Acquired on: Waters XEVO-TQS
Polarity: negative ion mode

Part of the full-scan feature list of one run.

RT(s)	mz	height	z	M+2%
1321	268.804	5.5e6	-	-
1321	141.154	4.7e6	-	-
1324	198.835	4.6e6	-	-
1326	197.042	4.8e6	-	-
1332	264.643	5.5e6	-	-
1332	227.194	4.6e6	-	-
1334	269.060	5.2e6	-	-
1334	298.763	5.2e6	-	-
1342	117.211	5.4e6	-	-
1347	171.307	4.6e6	-	-
1353	297.035	4.8e6	-	-
1355	232.507	4.6e6	-	-
1355	174.892	4.6e6	-	-
1361	159.079	4.6e6	-	-
1398	290.057	4.6e6	-	-
1421	274.822	4.7e6	-	-
1424	297.227	5.0e6	-	-
1440	170.795	4.6e6	-	-
1442	298.827	4.8e6	-	-
1450	174.764	4.8e6	-	-
